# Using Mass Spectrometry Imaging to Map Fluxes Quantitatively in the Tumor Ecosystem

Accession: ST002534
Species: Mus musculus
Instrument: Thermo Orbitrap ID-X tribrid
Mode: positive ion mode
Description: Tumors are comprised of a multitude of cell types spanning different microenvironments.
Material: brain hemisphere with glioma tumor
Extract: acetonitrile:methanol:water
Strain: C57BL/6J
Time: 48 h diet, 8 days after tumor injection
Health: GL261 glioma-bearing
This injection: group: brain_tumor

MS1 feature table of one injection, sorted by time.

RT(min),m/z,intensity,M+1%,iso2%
10.36,574.827,2.6e4,-,-
10.36,236.934,7.7e3,-,-
10.36,394.883,3.6e3,-,-
10.36,171.149,3.5e3,-,-
10.36,528.887,3.2e3,-,-
10.36,100.039,2.7e3,-,-
10.36,608.802,2.3e3,-,-
10.39,116.071,8.9e3,-,-
10.39,214.927,6.2e3,-,-
10.39,132.102,5.5e3,-,-
10.39,86.096,5.1e3,-,-
10.39,99.055,5.0e3,-,-
10.39,152.092,4.1e3,-,-
10.39,133.097,3.9e3,-,-
10.39,590.801,2.9e3,-,-
10.39,75.055,2.5e3,-,-
10.39,395.891,2.4e3,-,-
10.43,139.123,1.1e4,-,-
10.43,83.060,8.3e3,-,-
10.43,137.070,6.2e3,-,-
10.43,161.128,5.6e3,-,-
10.43,103.075,5.3e3,-,-
10.43,199.180,5.3e3,-,-
10.43,184.073,5.0e3,-,-
10.43,145.985,4.2e3,-,-
10.43,432.847,2.4e3,-,-
10.43,189.087,2.1e3,-,-
10.46,123.055,4.0e4,6,-
10.46,112.051,9.1e3,-,-
10.46,246.177,6.2e3,-,-
10.46,111.055,4.8e3,-,-
10.46,91.054,3.4e3,-,-
10.46,238.935,2.1e3,-,-
10.46,588.838,2.0e3,-,-
10.49,202.180,2.0e4,-,-
10.49,177.975,1.0e4,-,-
10.49,255.098,9.3e3,-,-
10.49,157.028,5.7e3,-,-
10.49,123.080,4.5e3,-,-
10.49,392.915,4.2e3,-,-
10.49,110.060,3.6e3,-,-
10.49,794.754,3.4e3,-,-
10.49,97.040,2.2e3,-,-
10.52,137.071,3.5e4,-,-
10.52,121.086,1.0e4,-,-
10.52,173.478,9.8e3,-,-
10.52,89.060,6.7e3,-,-
10.52,88.076,5.7e3,-,-
10.52,374.910,4.4e3,-,-
10.52,572.849,3.0e3,-,-
10.52,575.828,2.6e3,-,-
10.52,120.081,2.0e3,-,-
10.56,161.129,1.6e4,-,-
10.56,104.107,1.1e4,-,-
10.56,139.018,5.8e3,-,-
10.56,123.040,3.4e3,-,-
10.56,194.117,2.7e3,-,-
10.56,130.109,2.1e3,-,-
10.56,729.810,2.1e3,-,-
10.59,102.128,4.5e4,-,-
10.59,100.112,2.5e4,-,-
10.59,95.060,6.7e3,-,-
10.59,144.102,6.5e3,-,-
10.59,188.070,5.6e3,-,-
10.59,103.956,5.6e3,-,-
10.59,75.100,4.6e3,-,-
10.59,170.118,4.2e3,-,-
10.59,204.089,2.8e3,-,-
10.59,375.921,2.6e3,-,-
10.59,129.066,2.6e3,-,-
10.59,152.107,2.3e3,-,-
10.62,146.980,5.1e4,-,-
10.62,81.045,4.9e4,-,-
10.62,80.049,1.4e4,-,-
10.62,158.154,9.5e3,-,-
10.62,72.081,8.9e3,-,-
10.62,190.107,8.8e3,-,-
10.62,152.071,7.3e3,-,-
10.62,99.055,5.8e3,-,-
10.62,206.154,5.5e3,-,-
10.62,116.143,5.4e3,-,-
10.62,90.055,4.3e3,-,-
10.62,237.938,4.1e3,-,-
10.62,84.044,3.8e3,-,-
10.62,105.055,3.2e3,-,-
10.62,127.087,3.0e3,-,-
10.62,124.039,2.8e3,-,-
10.62,154.086,2.7e3,-,-
10.62,114.055,2.5e3,-,-
10.62,618.791,2.4e3,-,-
10.62,97.065,2.2e3,-,-
10.62,365.207,2.2e3,-,-
10.66,113.107,8.1e3,-,-
10.66,131.118,6.8e3,-,-
10.66,792.747,6.3e3,-,-
10.66,128.071,4.2e3,-,-
10.66,86.096,4.1e3,-,-
10.66,118.065,3.9e3,-,-
10.66,325.161,2.9e3,-,-
10.66,107.070,2.2e3,-,-
